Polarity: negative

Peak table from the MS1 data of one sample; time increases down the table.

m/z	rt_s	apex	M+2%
190.890	601	1.5e1	-
229.174	602	4.1e0	-
342.857	603	1.4e1	-
248.945	603	9.1e0	-
303.795	603	8.4e0	-
219.822	603	4.1e0	-
302.792	605	9.1e0	-
144.899	606	2.3e1	-
140.900	606	1.5e1	-
100.935	608	2.1e1	-
176.860	608	1.1e1	-
102.947	609	1.6e1	-
146.930	609	1.3e1	-
304.786	609	9.9e0	-
143.900	610	1.6e1	-
118.922	610	6.1e0	-
142.898	612	1.1e1	-
488.786	612	5.1e0	-
178.840	612	3.6e0	-
102.940	613	1.6e1	-
148.901	613	1.4e1	-
100.932	614	2.0e1	-
250.942	615	7.2e0	-
263.817	615	5.1e0	-
101.933	616	5.6e0	-
418.975	616	5.1e0	-
241.179	616	4.1e0	-
366.771	616	3.0e0	-
161.894	617	3.1e1	-
299.797	617	6.7e0	-
129.939	618	5.1e0	-
259.823	620	1.2e1	-
104.932	620	7.4e0	-
174.861	622	1.5e1	-
178.851	622	6.1e0	-
164.896	624	2.8e1	-
562.316	624	2.3e1	-
249.154	624	1.3e1	-
218.834	624	1.3e1	-
142.895	624	1.1e1	-
187.939	625	7.5e0	-
418.780	625	5.1e0	-
144.923	626	2.3e1	-
102.934	626	8.3e0	-
220.826	626	5.1e0	-
305.787	628	7.1e0	-
140.898	629	1.6e1	-
190.888	629	1.2e1	-
593.272	629	1.1e1	-
320.755	629	7.1e0	-
117.929	630	2.1e1	-
259.822	630	9.8e0	-
562.303	631	1.2e1	-
172.958	631	3.0e0	-
142.898	632	1.3e1	-
475.265	632	1.3e1	-
229.178	632	6.9e0	-
146.898	633	2.3e1	-
249.157	633	8.1e0	-
145.900	634	1.5e1	-
161.892	635	2.7e1	-
134.896	635	4.1e0	-
492.731	635	2.1e0	-
164.898	636	2.8e1	-
148.903	636	1.5e1	-
504.725	636	4.1e0	-
390.802	636	4.1e0	-
113.922	636	3.0e0	-
144.898	637	1.6e1	-
187.889	637	1.4e1	-
340.857	637	1.3e1	-
429.789	637	6.1e0	-
562.321	638	2.7e1	-
229.185	639	4.1e0	-
418.974	640	3.0e1	-
303.795	640	8.1e0	-
129.937	641	3.2e0	-
240.872	642	6.1e0	-
368.991	642	5.1e0	-
186.886	643	6.1e0	-
117.929	644	1.9e1	-
270.865	645	9.9e0	-
158.893	646	2.2e1	-
265.151	649	1.3e1	-
188.890	649	8.1e0	-
189.855	649	6.1e0	-
174.862	650	1.1e1	-
178.844	650	5.1e0	-
194.915	650	4.1e0	-
143.899	651	1.3e1	-
154.938	651	4.1e0	-
247.812	651	3.0e0	-
140.899	652	1.6e1	-
142.900	652	9.1e0	-
184.890	652	9.1e0	-
485.285	652	7.1e0	-
129.934	652	5.1e0	-
161.894	653	2.4e1	-
146.902	654	2.3e1	-
176.859	654	9.1e0	-
118.929	655	8.1e0	-
125.931	656	6.1e0	-
303.805	656	4.1e0	-
304.788	657	8.1e0	-
144.898	658	1.7e1	-
127.932	659	9.1e0	-
129.934	659	5.1e0	-
188.891	660	5.7e0	-
214.825	660	3.0e0	-
158.897	661	2.1e1	-
1127.357	661	3.0e0	-
164.894	662	2.2e1	-
112.987	663	1.8e1	-
344.861	663	1.3e1	-
114.932	663	7.1e0	-
146.899	664	2.5e1	-
218.827	664	8.1e0	-
164.896	666	2.2e1	-
260.814	667	8.1e0	-
323.860	667	4.1e0	-
176.862	668	1.2e1	-
240.872	669	5.5e0	-
261.825	672	7.1e0	-
257.212	672	5.1e0	-
430.791	673	4.1e0	-
243.821	673	3.0e0	-
158.893	674	2.3e1	-
140.902	674	1.5e1	-
144.925	674	1.4e1	-
300.877	675	6.1e0	-
488.765	678	6.1e0	-
265.150	679	2.3e1	-
100.936	679	2.2e1	-
256.828	679	1.0e1	-
246.939	681	4.1e0	-
148.900	682	1.1e1	-
154.947	683	6.1e0	-
172.959	683	4.1e0	-
137.012	684	1.5e1	-
145.901	684	8.6e0	-
142.899	684	7.1e0	-
339.207	684	5.1e0	-
199.853	684	4.1e0	-
306.781	685	7.1e0	-
316.873	686	6.1e0	-
490.781	687	6.1e0	-
178.849	687	4.4e0	-
117.928	688	2.0e1	-
190.887	688	1.3e1	-
240.874	692	5.1e0	-
144.896	694	1.6e1	-
114.933	694	1.0e1	-
342.852	695	1.1e1	-
145.903	699	1.0e1	-
164.895	700	2.0e1	-
148.903	701	1.5e1	-
140.896	701	8.1e0	-
104.934	702	5.1e0	-
112.984	703	1.0e1	-
644.664	703	4.1e0	-
146.933	704	1.1e1	-
188.891	704	8.1e0	-
103.917	704	4.1e0	-
304.789	705	6.3e0	-
137.009	706	2.2e1	-
184.890	706	8.1e0	-
142.901	706	7.1e0	-
172.960	706	4.1e0	-
140.901	707	1.5e1	-
267.145	708	1.2e1	-
431.220	708	8.1e0	-
101.929	709	5.1e0	-
102.935	710	1.4e1	-
342.854	710	1.1e1	-
222.829	710	4.1e0	-
161.895	712	2.1e1	-
270.863	712	8.1e0	-
174.866	713	1.6e1	-
140.898	713	1.1e1	-
148.898	713	7.1e0	-
337.213	714	1.2e1	-
118.929	714	7.1e0	-
238.871	714	6.5e0	-
269.210	715	6.1e0	-
113.930	716	6.1e0	-
296.878	717	4.1e0	-
145.899	718	9.1e0	-
143.901	720	1.1e1	-
485.286	721	1.6e1	-
154.947	721	8.1e0	-
158.894	722	2.1e1	-
146.900	722	1.4e1	-
340.852	722	1.2e1	-
637.154	723	6.1e0	-
118.931	723	6.0e0	-
144.897	724	1.4e1	-
136.896	725	4.1e0	-
117.928	728	2.3e1	-
164.897	728	2.2e1	-
457.789	729	6.1e0	-
